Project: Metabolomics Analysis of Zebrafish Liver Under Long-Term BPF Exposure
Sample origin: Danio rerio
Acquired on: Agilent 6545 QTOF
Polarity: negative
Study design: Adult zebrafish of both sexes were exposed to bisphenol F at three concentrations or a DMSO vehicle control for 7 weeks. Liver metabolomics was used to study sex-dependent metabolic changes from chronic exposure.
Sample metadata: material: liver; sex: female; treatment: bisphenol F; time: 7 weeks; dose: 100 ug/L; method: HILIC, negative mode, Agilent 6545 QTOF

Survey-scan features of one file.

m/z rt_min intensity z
117.0 2.72 2.0e3 -
149.0 2.73 4.7e2 -
272.9 2.73 4.5e2 -
263.0 2.75 9.2e2 -
395.0 2.75 3.9e2 -
166.0 2.77 4.8e3 -
134.0 2.81 3.8e3 -
266.1 2.83 5.3e2 -
196.0 2.86 1.2e3 -
89.0 2.93 4.8e3 -
91.0 2.93 8.0e2 -
258.9 2.93 4.4e2 -
210.0 2.96 4.6e3 -
293.2 2.96 4.3e2 -
196.0 3.00 2.2e3 -
237.1 3.00 5.4e2 -
103.0 3.03 8.8e2 -
325.2 3.03 5.1e2 -
101.0 3.03 4.5e2 -
89.0 3.11 1.5e4 1
586.2 3.11 5.7e2 -
87.0 3.11 5.1e2 -
218.1 3.13 3.3e3 1
143.1 3.13 5.8e2 -
157.1 3.15 5.2e2 -
111.0 3.16 1.6e3 -
549.1 3.16 1.0e3 -
375.1 3.18 9.2e3 1
619.2 3.18 5.4e2 -
115.1 3.21 6.0e2 -
157.1 3.21 5.4e2 -
127.0 3.25 4.7e2 -
392.1 3.25 4.1e2 -
160.1 3.28 8.2e2 -
177.0 3.30 1.3e3 -
171.0 3.30 5.2e2 -
87.0 3.31 4.1e2 -
145.0 3.33 1.1e3 -
169.0 3.35 1.6e3 -
73.0 3.36 5.7e2 -
135.0 3.38 6.5e2 -
143.1 3.38 5.1e2 -
336.9 3.40 4.2e2 -
166.1 3.48 2.9e3 -
152.0 3.56 3.8e4 1
326.0 3.61 1.7e3 -
173.0 3.74 1.4e3 -
344.0 3.78 1.3e3 -
254.0 3.81 6.0e2 -
85.0 3.81 4.7e2 -
227.0 3.83 1.5e3 -
229.0 3.83 4.4e2 -
149.0 3.84 8.1e2 -
111.0 3.84 5.1e2 -
164.1 3.88 2.2e3 -
173.0 3.88 1.1e3 -
99.0 3.88 1.1e3 -
136.0 3.88 4.0e2 -
129.0 3.91 1.8e3 -
317.0 3.93 7.6e2 -
169.1 4.01 1.2e3 -
178.1 4.04 1.1e4 1
116.1 4.04 3.7e3 -
162.1 4.04 1.6e3 -
134.1 4.04 4.1e2 -
384.2 4.09 7.9e2 -
267.1 4.12 7.1e3 1
135.0 4.12 4.8e3 1
130.1 4.14 6.5e3 1
242.1 4.14 4.6e2 -
264.1 4.16 8.1e2 -
470.2 4.16 3.9e2 -
160.1 4.17 1.6e3 -
158.1 4.17 1.3e3 -
147.0 4.17 4.2e2 -
202.1 4.19 8.7e2 -
144.1 4.19 7.8e2 -
204.1 4.19 5.7e2 -
320.1 4.27 9.2e2 -
317.0 4.31 1.3e3 -
346.1 4.31 6.1e2 -
299.0 4.36 3.7e3 1
376.9 4.37 5.3e2 -
179.0 4.41 6.3e2 -
343.1 4.44 1.9e3 -
91.0 4.46 2.1e3 -
151.0 4.46 8.7e2 -
126.0 4.47 1.5e3 -
277.0 4.47 7.7e2 -
125.0 4.49 7.9e4 1
128.0 4.49 1.3e4 1
80.0 4.49 1.3e3 -
315.0 4.51 1.8e3 -
144.0 4.51 1.1e3 -
189.0 4.54 6.2e3 1
146.0 4.54 2.4e3 -
179.1 4.56 2.0e3 -
138.0 4.56 8.2e2 -
218.0 4.56 6.3e2 -
203.0 4.56 4.8e2 -
187.0 4.57 1.2e3 -
148.0 4.57 1.0e3 -
300.0 4.57 4.4e2 -
330.9 4.62 4.5e2 -
115.1 4.62 4.4e2 -
80.9 4.64 8.6e3 -
78.9 4.64 6.9e3 -
91.0 4.64 4.0e3 -
252.9 4.64 3.2e3 -
254.9 4.64 3.1e3 1
270.9 4.64 1.9e3 -
272.9 4.64 1.8e3 -
203.1 4.64 1.6e3 -
142.9 4.64 9.6e2 -
140.9 4.64 8.8e2 -
332.9 4.64 5.4e2 -
366.1 4.69 4.6e2 -
157.1 4.69 4.2e2 -
202.1 4.72 1.8e3 -
171.0 4.72 8.0e2 -
153.0 4.72 7.8e2 -
173.0 4.74 2.5e3 -
155.0 4.74 5.1e2 -
105.0 4.75 6.1e2 -
171.1 4.77 1.8e3 -
115.1 4.80 4.7e2 -
348.9 4.82 4.9e2 -
208.9 4.84 5.8e3 1
229.0 4.84 1.4e3 -
286.9 4.84 7.6e2 -
131.0 4.84 5.4e2 -
227.0 4.85 3.8e3 -
99.0 4.85 3.8e3 -
210.9 4.85 2.8e3 1
173.1 4.85 1.1e3 -
132.0 4.85 9.2e2 -
246.1 4.85 9.0e2 -
134.9 4.85 8.3e2 -
175.1 4.85 7.4e2 -
132.9 4.85 6.2e2 -
312.9 4.85 4.8e2 -
113.0 4.85 4.1e2 -
97.0 4.87 1.2e4 -
134.9 4.87 7.6e2 -
149.0 4.89 9.5e2 -
330.9 4.89 5.4e2 -
212.0 4.90 1.1e3 -
133.0 4.90 6.9e2 -
116.1 4.92 2.7e3 -
346.9 4.94 6.3e2 -
123.9 4.95 7.8e2 -
125.9 4.95 5.6e2 -
114.1 4.99 5.1e3 -
135.0 4.99 4.5e3 -
215.0 4.99 1.3e3 -
217.0 4.99 5.3e2 -
129.0 5.00 1.4e3 -
174.0 5.00 5.8e2 -
163.0 5.00 4.3e2 -
143.1 5.00 3.9e2 -
191.0 5.02 2.0e3 -
282.1 5.02 1.2e3 -
339.9 5.02 6.0e2 -
220.1 5.02 4.8e2 -
157.1 5.02 4.6e2 -
138.0 5.04 2.8e3 -
293.2 5.04 3.9e2 -
312.0 5.05 5.4e2 -
143.1 5.05 4.7e2 -
215.1 5.05 4.1e2 -
173.0 5.09 9.8e3 -
310.1 5.10 1.0e3 1
225.1 5.10 5.0e2 -
179.1 5.12 2.1e3 -
89.0 5.12 1.4e3 -
71.0 5.12 6.6e2 -
361.0 5.14 4.9e2 -
173.0 5.20 3.4e3 -
184.1 5.20 3.9e2 -
337.9 5.22 1.5e3 -
194.9 5.22 1.3e3 -
95.0 5.24 1.0e4 -
165.0 5.24 5.7e3 -
155.0 5.24 6.4e2 -
101.0 5.24 4.1e2 -
175.0 5.24 4.0e2 -
232.9 5.25 4.8e2 -
237.1 5.25 4.3e2 -
87.0 5.25 4.2e2 -
116.0 5.25 3.9e2 -
280.1 5.29 1.1e3 -
115.1 5.29 5.2e2 -
145.0 5.30 7.9e2 -
309.0 5.32 1.5e3 -
327.1 5.32 7.9e2 -
335.0 5.32 5.1e2 -
135.0 5.34 3.1e4 1
180.1 5.35 1.6e3 -
239.0 5.35 7.4e2 -
101.0 5.38 5.3e2 -
